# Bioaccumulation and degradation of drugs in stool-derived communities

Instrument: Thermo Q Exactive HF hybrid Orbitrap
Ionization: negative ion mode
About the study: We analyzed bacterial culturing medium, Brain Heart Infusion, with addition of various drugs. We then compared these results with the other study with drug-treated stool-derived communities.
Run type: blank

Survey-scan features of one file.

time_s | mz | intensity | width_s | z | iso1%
80 | 409.031 | 2.8e4 | 2 | - | -
80 | 473.283 | 2.6e4 | 2 | - | -
80 | 320.999 | 2.5e4 | 4 | - | -
80 | 292.203 | 3.3e4 | 5 | - | -
80 | 174.926 | 3.1e4 | 7 | - | -
80 | 377.044 | 2.6e4 | 4 | - | -
80 | 174.964 | 2.6e4 | 2 | - | -
80 | 114.933 | 5.2e4 | 49 | - | -
80 | 105.018 | 3.6e4 | 17 | - | -
80 | 272.883 | 3.5e4 | 8 | - | -
80 | 260.917 | 3.2e4 | 1 | - | -
80 | 293.025 | 3.1e4 | 3 | - | -
80 | 447.028 | 4.2e4 | 60 | - | -
80 | 82.040 | 3.1e4 | 4 | - | -
81 | 99.925 | 1.3e5 | 44 | - | -
81 | 195.811 | 7.5e4 | 32 | - | -
81 | 235.003 | 5.6e4 | 28 | - | -
81 | 215.051 | 3.7e4 | 10 | - | -
81 | 327.027 | 3.2e4 | 13 | - | -
81 | 245.024 | 2.8e4 | 4 | - | -
81 | 408.823 | 2.7e4 | 7 | - | -
81 | 61.978 | 2.7e4 | 16 | - | -
81 | 391.002 | 2.6e4 | 4 | - | -
81 | 150.055 | 7.1e4 | 6 | - | -
81 | 90.988 | 7.0e4 | 4 | - | -
81 | 273.891 | 4.3e4 | 25 | - | -
81 | 355.003 | 3.2e4 | 2 | - | -
81 | 152.035 | 2.7e4 | 2 | - | -
81 | 202.997 | 2.7e4 | 5 | - | -
81 | 145.013 | 8.1e4 | 23 | - | -
81 | 255.007 | 4.0e4 | 5 | - | -
81 | 187.038 | 2.9e4 | 7 | - | -
81 | 279.857 | 2.9e4 | 3 | - | -
81 | 359.033 | 2.8e4 | 6 | - | -
81 | 463.023 | 2.5e4 | 2 | - | -
82 | 134.894 | 3.9e4 | 20 | - | -
82 | 401.006 | 3.4e4 | 12 | - | -
82 | 122.975 | 3.3e4 | 2 | - | -
82 | 336.993 | 3.2e4 | 6 | - | -
82 | 233.024 | 3.0e4 | 2 | - | -
82 | 120.990 | 2.9e4 | 3 | - | -
82 | 415.058 | 2.6e4 | 4 | - | -
82 | 118.992 | 6.5e4 | 21 | - | -
82 | 285.017 | 6.2e4 | 43 | - | -
82 | 375.028 | 4.4e4 | 17 | - | -
82 | 379.040 | 4.1e4 | 55 | - | -
82 | 388.841 | 3.2e4 | 5 | - | -
82 | 298.943 | 3.1e4 | 7 | - | -
82 | 209.085 | 2.8e4 | 4 | - | -
82 | 219.045 | 2.5e4 | 6 | - | -
82 | 299.032 | 4.3e4 | 15 | - | -
82 | 200.093 | 2.9e4 | 5 | - | -
82 | 451.022 | 2.4e4 | 4 | - | -
83 | 315.833 | 1.1e5 | 32 | - | -
83 | 170.944 | 5.3e4 | 29 | - | -
83 | 148.918 | 3.4e4 | 2 | - | -
83 | 312.172 | 3.1e4 | 11 | - | -
83 | 143.034 | 2.6e4 | 2 | - | -
83 | 447.135 | 2.5e4 | 3 | - | -
83 | 339.838 | 3.6e4 | 6 | - | -
83 | 180.027 | 3.3e4 | 6 | - | -
83 | 162.017 | 3.3e4 | 8 | - | -
83 | 385.012 | 3.0e4 | 2 | - | -
83 | 143.071 | 2.4e4 | 3 | - | -
83 | 369.036 | 6.7e4 | 50 | - | -
83 | 401.025 | 4.5e4 | 24 | - | -
83 | 433.048 | 3.5e4 | 7 | - | -
83 | 421.012 | 3.2e4 | 8 | - | -
83 | 407.034 | 3.0e4 | 6 | - | -
83 | 146.905 | 2.4e4 | 3 | - | -
84 | 101.933 | 1.4e5 | 36 | - | -
84 | 98.938 | 8.1e4 | 22 | - | -
84 | 119.946 | 5.4e4 | 17 | - | -
84 | 218.988 | 4.6e4 | 35 | - | -
84 | 327.859 | 3.4e4 | 11 | - | -
84 | 395.015 | 3.0e4 | 3 | - | -
84 | 125.005 | 2.7e4 | 2 | - | -
84 | 242.907 | 2.7e4 | 2 | - | -
84 | 293.176 | 8.3e4 | 43 | - | -
84 | 132.923 | 7.7e4 | 21 | - | -
84 | 173.081 | 5.1e4 | 46 | - | -
84 | 375.845 | 4.4e4 | 9 | - | -
84 | 150.001 | 4.2e4 | 4 | - | -
84 | 297.037 | 4.1e4 | 57 | - | -
84 | 334.997 | 4.1e4 | 29 | - | -
84 | 437.024 | 4.1e4 | 16 | - | -
84 | 269.022 | 4.0e4 | 50 | - | -
84 | 368.999 | 3.9e4 | 32 | - | -
84 | 373.032 | 3.6e4 | 3 | - | -
84 | 431.033 | 3.3e4 | 7 | - | -
84 | 153.016 | 3.0e4 | 6 | - | -
84 | 247.082 | 2.5e4 | 3 | - | -
84 | 116.920 | 1.3e5 | 33 | - | -
84 | 317.830 | 9.2e4 | 27 | - | -
84 | 213.879 | 9.2e4 | 28 | - | -
84 | 113.925 | 6.4e4 | 32 | - | -
84 | 329.025 | 3.4e4 | 4 | - | -
84 | 161.002 | 3.2e4 | 5 | - | -
84 | 123.008 | 2.8e4 | 5 | - | -
84 | 198.954 | 2.8e4 | 3 | - | -
84 | 381.036 | 2.7e4 | 4 | - | -
84 | 112.040 | 2.6e4 | 3 | - | -
84 | 192.899 | 2.4e4 | 2 | - | -
84 | 257.819 | 2.3e5 | 37 | - | -
84 | 148.021 | 3.6e4 | 8 | - | -
84 | 411.046 | 3.6e4 | 28 | - | -
84 | 331.002 | 3.4e4 | 5 | - | -
84 | 409.031 | 2.8e4 | 3 | - | -
84 | 465.037 | 2.7e4 | 3 | - | -
84 | 279.857 | 2.7e4 | 2 | - | -
85 | 193.009 | 6.3e4 | 43 | - | -
85 | 135.006 | 5.1e4 | 43 | - | -
85 | 357.000 | 4.5e4 | 36 | - | -
85 | 215.877 | 3.6e4 | 24 | - | -
85 | 247.020 | 3.3e4 | 15 | - | -
85 | 397.013 | 3.3e4 | 3 | - | -
85 | 164.035 | 3.2e4 | 5 | - | -
85 | 425.025 | 3.2e4 | 7 | - | -
85 | 145.930 | 3.1e4 | 6 | - | -
85 | 162.998 | 3.0e4 | 2 | - | -
85 | 94.924 | 2.8e4 | 3 | - | -
85 | 397.031 | 5.2e4 | 34 | - | -
85 | 263.014 | 4.8e4 | 51 | - | -
85 | 403.021 | 4.7e4 | 56 | - | -
85 | 225.015 | 4.2e4 | 7 | - | -
85 | 383.051 | 3.0e4 | 6 | - | -
85 | 361.031 | 2.6e4 | 5 | - | -
85 | 379.022 | 4.8e4 | 7 | - | -
85 | 202.993 | 3.1e4 | 3 | - | -
85 | 137.986 | 3.1e4 | 11 | - | -
85 | 324.993 | 2.8e4 | 4 | - | -
85 | 403.039 | 2.7e4 | 3 | - | -
85 | 467.034 | 2.6e4 | 5 | - | -
85 | 363.009 | 2.6e4 | 2 | - | -
85 | 345.038 | 4.7e4 | 32 | - | -
85 | 238.995 | 4.0e4 | 41 | - | -
85 | 443.035 | 2.9e4 | 3 | - | -
86 | 429.037 | 5.2e4 | 36 | - | -
86 | 411.029 | 4.2e4 | 19 | - | -
86 | 128.877 | 3.9e4 | 4 | - | -
86 | 451.039 | 3.8e4 | 30 | - | -
86 | 349.049 | 3.6e4 | 9 | - | -
86 | 449.043 | 3.4e4 | 17 | - | -
86 | 250.995 | 3.2e4 | 4 | - | -
86 | 180.066 | 9.0e4 | 82 | - | -
86 | 235.020 | 5.4e4 | 43 | - | -
86 | 265.011 | 5.2e4 | 45 | - | -
86 | 271.002 | 4.9e4 | 52 | - | -
86 | 351.045 | 4.9e4 | 20 | - | -
86 | 445.032 | 4.6e4 | 53 | - | -
86 | 212.998 | 3.6e4 | 2 | - | -
86 | 164.996 | 3.2e4 | 7 | - | -
86 | 119.024 | 3.0e4 | 5 | - | -
86 | 279.008 | 5.6e4 | 52 | - | -
86 | 223.908 | 4.6e4 | 39 | - | -
86 | 130.059 | 4.2e4 | 39 | - | -
86 | 293.025 | 3.6e4 | 19 | - | -
86 | 391.023 | 3.2e4 | 8 | - | -
87 | 213.015 | 6.8e4 | 50 | - | -
87 | 347.034 | 6.1e4 | 14 | - | -
87 | 221.082 | 4.4e4 | 29 | - | -
87 | 142.992 | 3.7e4 | 8 | - | -
87 | 77.004 | 3.6e4 | 6 | - | -
87 | 123.008 | 3.4e4 | 3 | - | -
87 | 355.004 | 3.4e4 | 5 | - | -
87 | 159.939 | 3.3e4 | 3 | - | -
87 | 215.014 | 3.2e4 | 5 | - | -
87 | 215.056 | 3.1e4 | 10 | - | -
87 | 439.040 | 3.0e4 | 2 | - | -
87 | 263.035 | 3.0e4 | 6 | - | -
87 | 333.001 | 2.9e4 | 6 | - | -
87 | 82.040 | 2.9e4 | 5 | - | -
87 | 277.030 | 2.7e4 | 3 | - | -
87 | 142.928 | 4.4e4 | 28 | - | -
87 | 122.975 | 3.8e4 | 3 | - | -
87 | 609.558 | 3.2e4 | 12 | - | -
87 | 147.006 | 3.1e4 | 11 | - | -
87 | 473.283 | 2.8e4 | 5 | - | -
87 | 341.005 | 7.2e4 | 71 | - | -
87 | 229.010 | 5.1e4 | 36 | - | -
87 | 326.188 | 4.5e4 | 16 | - | -
87 | 264.992 | 4.5e4 | 54 | - | -
87 | 349.030 | 4.1e4 | 44 | - | -
87 | 393.019 | 3.8e4 | 32 | - | -
87 | 91.029 | 3.3e4 | 3 | - | -
87 | 163.021 | 3.1e4 | 6 | - | -
87 | 333.038 | 2.8e4 | 3 | - | -
87 | 118.926 | 2.7e4 | 10 | - | -
88 | 173.002 | 8.2e4 | 41 | - | -
88 | 254.990 | 4.9e4 | 34 | - | -
88 | 203.013 | 4.7e4 | 19 | - | -
88 | 299.077 | 4.6e4 | 12 | - | -
88 | 145.086 | 3.9e4 | 46 | - | -
88 | 102.931 | 3.1e4 | 19 | - | -
88 | 377.024 | 3.4e4 | 13 | - | -
88 | 197.003 | 3.0e4 | 13 | - | -
88 | 417.019 | 3.7e4 | 18 | - | -
88 | 242.990 | 3.4e4 | 7 | - | -
88 | 298.996 | 2.7e4 | 8 | - | -
88 | 395.015 | 2.4e4 | 2 | - | -
88 | 339.200 | 1.1e5 | 13 | - | -
88 | 145.923 | 9.1e4 | 36 | - | -
88 | 253.030 | 5.8e4 | 24 | - | -
88 | 369.019 | 5.7e4 | 33 | - | -
88 | 255.007 | 3.5e4 | 4 | - | -
88 | 357.018 | 3.5e4 | 24 | - | -
88 | 433.012 | 3.4e4 | 15 | - | -
88 | 161.002 | 3.4e4 | 1 | - | -
88 | 339.027 | 3.1e4 | 8 | - | -
88 | 341.025 | 2.9e4 | 5 | - | -
89 | 325.184 | 2.1e5 | 12 | - | -
89 | 297.153 | 8.4e4 | 11 | - | -
89 | 287.013 | 6.0e4 | 36 | - | -
89 | 312.172 | 4.5e4 | 13 | - | -
89 | 367.021 | 4.3e4 | 35 | - | -
89 | 389.025 | 3.0e4 | 3 | - | -
89 | 389.006 | 3.0e4 | 9 | - | -
89 | 188.997 | 9.2e4 | 54 | - | -
89 | 137.024 | 8.5e4 | 6 | - | -
89 | 313.032 | 6.4e4 | 25 | - | -
89 | 251.015 | 5.7e4 | 32 | - | -
89 | 351.028 | 4.9e4 | 51 | - | -
89 | 311.015 | 4.9e4 | 48 | - | -
89 | 301.048 | 4.6e4 | 37 | - | -
89 | 267.026 | 4.4e4 | 21 | - | -
89 | 231.007 | 4.1e4 | 26 | - | -
89 | 297.018 | 3.7e4 | 11 | - | -
89 | 375.845 | 3.4e4 | 5 | - | -
89 | 186.113 | 2.9e4 | 6 | - | -
89 | 415.058 | 2.8e4 | 3 | - | -
89 | 174.926 | 2.7e4 | 3 | - | -
89 | 171.007 | 8.6e4 | 63 | - | -
89 | 399.027 | 3.9e4 | 17 | - | -
89 | 465.019 | 3.8e4 | 9 | - | -
89 | 345.018 | 3.5e4 | 22 | - | -
89 | 108.045 | 3.5e4 | 8 | - | -
89 | 261.018 | 3.5e4 | 6 | - | -
89 | 423.029 | 3.5e4 | 3 | - | -
89 | 359.016 | 3.4e4 | 7 | - | -
89 | 320.999 | 3.2e4 | 4 | - | -
89 | 333.038 | 3.2e4 | 1 | - | -
89 | 166.995 | 2.9e4 | 1 | - | -
90 | 311.169 | 2.6e5 | 13 | - | -
90 | 180.973 | 1.2e5 | 39 | - | -
90 | 199.002 | 3.9e4 | 9 | - | -
90 | 357.037 | 3.2e4 | 4 | - | -
90 | 103.919 | 3.1e4 | 3 | - | -
90 | 361.050 | 2.6e4 | 5 | - | -
90 | 427.023 | 2.4e4 | 2 | - | -
90 | 395.034 | 5.2e4 | 35 | - | -
90 | 343.021 | 4.8e4 | 44 | - | -
90 | 151.001 | 4.3e4 | 46 | - | -
90 | 181.011 | 4.2e4 | 16 | - | -
90 | 347.016 | 4.1e4 | 26 | - | -
90 | 325.011 | 3.9e4 | 26 | - | -
90 | 183.007 | 3.9e4 | 12 | - | -
90 | 140.996 | 3.4e4 | 8 | - | -
90 | 329.026 | 3.3e4 | 19 | - | -
90 | 168.991 | 3.2e4 | 3 | - | -
90 | 495.029 | 3.0e4 | 4 | - | -
90 | 405.017 | 4.7e4 | 54 | - | -
90 | 212.910 | 4.2e4 | 21 | - | -
90 | 269.042 | 4.1e4 | 18 | - | -
90 | 202.997 | 4.0e4 | 3 | - | -
90 | 361.012 | 3.7e4 | 27 | - | -
90 | 110.024 | 3.0e4 | 3 | - | -
90 | 153.016 | 3.0e4 | 6 | - | -
90 | 381.036 | 3.1e4 | 5 | - | -
90 | 327.027 | 3.0e4 | 10 | - | -
90 | 137.991 | 2.9e4 | 3 | - | -
91 | 173.022 | 6.9e4 | 10 | - | -
91 | 221.903 | 3.4e4 | 4 | - | -
91 | 242.176 | 3.0e4 | 3 | - | -
91 | 218.988 | 2.9e4 | 13 | - | -
91 | 403.878 | 2.5e4 | 2 | - | -
91 | 295.021 | 5.2e4 | 21 | - | -
91 | 306.219 | 5.0e4 | 10 | - | -
91 | 144.041 | 4.0e4 | 2 | - | -
92 | 137.024 | 8.4e4 | 5 | - | -
92 | 192.023 | 3.9e4 | 24 | - | -
92 | 355.003 | 3.4e4 | 7 | - | -
92 | 249.019 | 5.6e4 | 30 | - | -
92 | 189.017 | 5.0e4 | 18 | - | -
92 | 463.022 | 4.8e4 | 22 | - | -
92 | 182.007 | 4.2e4 | 6 | - | -
92 | 248.999 | 4.1e4 | 18 | - | -
92 | 431.016 | 4.0e4 | 46 | - | -
92 | 383.034 | 3.6e4 | 27 | - | -
92 | 433.012 | 3.3e4 | 7 | - | -
92 | 331.003 | 3.2e4 | 2 | - | -
92 | 150.001 | 3.2e4 | 4 | - | -
92 | 164.996 | 3.0e4 | 3 | - | -
92 | 324.993 | 3.0e4 | 4 | - | -
92 | 305.216 | 2.6e5 | 8 | - | -
92 | 319.231 | 1.3e5 | 6 | 1 | 19
92 | 187.097 | 1.0e5 | 28 | - | -
92 | 128.008 | 4.0e4 | 20 | - | -
92 | 195.029 | 3.8e4 | 4 | - | -
92 | 377.044 | 3.5e4 | 13 | - | -
92 | 433.031 | 3.5e4 | 31 | - | -
92 | 407.034 | 3.3e4 | 5 | - | -
92 | 206.988 | 3.2e4 | 13 | - | -
92 | 309.019 | 3.0e4 | 4 | - | -
92 | 443.035 | 2.5e4 | 6 | - | -
93 | 286.996 | 5.6e4 | 37 | - | -
93 | 145.007 | 4.4e4 | 52 | - | -
93 | 305.005 | 4.4e4 | 48 | - | -
93 | 215.051 | 3.9e4 | 10 | - | -
93 | 124.954 | 3.8e4 | 11 | - | -
93 | 164.035 | 3.7e4 | 15 | - | -
93 | 185.082 | 3.5e4 | 7 | - | -
93 | 479.034 | 3.5e4 | 9 | - | -
93 | 353.006 | 3.4e4 | 19 | - | -
93 | 289.886 | 3.1e4 | 6 | - | -
93 | 405.039 | 2.9e4 | 3 | - | -
93 | 375.010 | 2.8e4 | 6 | - | -
93 | 200.092 | 2.7e4 | 4 | - | -
93 | 198.018 | 2.6e4 | 2 | - | -
93 | 217.013 | 5.9e4 | 25 | - | -
93 | 319.021 | 4.3e4 | 36 | - | -
93 | 260.916 | 3.5e4 | 6 | - | -
93 | 409.031 | 3.2e4 | 2 | - | -
93 | 333.038 | 2.7e4 | 2 | - | -
93 | 222.983 | 5.5e4 | 48 | - | -
93 | 192.993 | 4.4e4 | 10 | - | -
93 | 164.016 | 4.3e4 | 39 | - | -
93 | 417.037 | 4.3e4 | 41 | - | -
93 | 126.019 | 3.7e4 | 18 | - | -
93 | 139.001 | 3.5e4 | 17 | - | -
93 | 325.030 | 3.5e4 | 6 | - | -
93 | 275.015 | 3.4e4 | 6 | - | -
93 | 199.805 | 3.3e4 | 2 | - | -
93 | 112.040 | 3.0e4 | 7 | - | -
93 | 295.041 | 3.0e4 | 9 | - | -
93 | 431.053 | 2.7e4 | 3 | - | -
94 | 129.019 | 1.3e5 | 20 | - | -
94 | 278.188 | 6.5e4 | 7 | - | -
94 | 237.035 | 6.3e4 | 24 | - | -
94 | 109.010 | 5.4e4 | 33 | - | -
94 | 413.025 | 4.9e4 | 47 | - | -
94 | 94.029 | 3.7e4 | 16 | - | -
94 | 242.990 | 3.0e4 | 5 | - | -
94 | 447.047 | 2.4e4 | 2 | - | -
94 | 365.007 | 4.3e4 | 17 | - | -
94 | 296.999 | 4.1e4 | 23 | - | -
94 | 285.037 | 3.9e4 | 11 | - | -
94 | 120.990 | 3.9e4 | 25 | - | -
94 | 187.002 | 3.6e4 | 13 | - | -
94 | 329.043 | 3.5e4 | 3 | - | -
94 | 397.013 | 3.4e4 | 17 | - | -
94 | 142.992 | 3.3e4 | 4 | - | -
94 | 289.029 | 3.2e4 | 4 | - | -
94 | 341.025 | 2.9e4 | 2 | - | -
94 | 140.996 | 2.8e4 | 5 | - | -
94 | 423.029 | 2.6e4 | 3 | - | -
94 | 281.005 | 5.1e4 | 49 | - | -
94 | 387.010 | 4.9e4 | 19 | - | -
94 | 190.993 | 4.5e4 | 41 | - | -
94 | 111.008 | 4.5e4 | 59 | - | -
94 | 190.932 | 4.3e4 | 1 | - | -
94 | 427.041 | 4.1e4 | 26 | - | -
94 | 435.028 | 3.8e4 | 17 | - | -
94 | 121.010 | 3.3e4 | 6 | - | -
94 | 339.027 | 3.2e4 | 7 | - | -
94 | 250.995 | 3.2e4 | 5 | - | -
94 | 389.026 | 2.7e4 | 4 | - | -
95 | 333.001 | 3.6e4 | 6 | - | -
95 | 196.022 | 3.6e4 | 9 | - | -
95 | 206.988 | 3.5e4 | 4 | - | -
95 | 375.028 | 3.5e4 | 10 | - | -
95 | 399.027 | 3.3e4 | 6 | - | -
95 | 389.006 | 3.6e4 | 2 | - | -
95 | 187.038 | 3.4e4 | 10 | - | -
95 | 451.022 | 3.4e4 | 6 | - | -
95 | 385.013 | 3.1e4 | 15 | - | -
95 | 336.993 | 3.9e4 | 11 | - | -
95 | 119.946 | 3.1e4 | 4 | - | -
95 | 152.035 | 3.0e4 | 3 | - | -
95 | 349.049 | 2.8e4 | 4 | - | -
95 | 90.999 | 2.8e4 | 2 | - | -
95 | 409.013 | 2.6e4 | 4 | - | -
96 | 94.980 | 6.7e4 | 54 | - | -
96 | 157.011 | 4.3e4 | 11 | - | -
96 | 391.023 | 3.6e4 | 5 | - | -
96 | 69.005 | 3.4e4 | 34 | - | -
96 | 233.024 | 3.4e4 | 3 | - | -
96 | 381.019 | 5.8e4 | 24 | - | -
96 | 373.032 | 3.4e4 | 5 | - | -
96 | 167.015 | 2.9e4 | 4 | - | -
96 | 212.910 | 2.5e4 | 6 | - | -
96 | 431.034 | 3.0e4 | 11 | - | -
96 | 109.029 | 2.8e4 | 3 | - | -
96 | 201.124 | 2.7e4 | 4 | - | -
97 | 437.024 | 3.0e4 | 6 | - | -
97 | 98.906 | 2.9e4 | 7 | - | -
97 | 333.037 | 2.8e4 | 4 | - | -
97 | 188.984 | 2.4e4 | 3 | - | -
97 | 112.003 | 3.6e4 | 34 | - | -
97 | 359.016 | 3.5e4 | 2 | - | -
97 | 110.024 | 3.3e4 | 4 | - | -
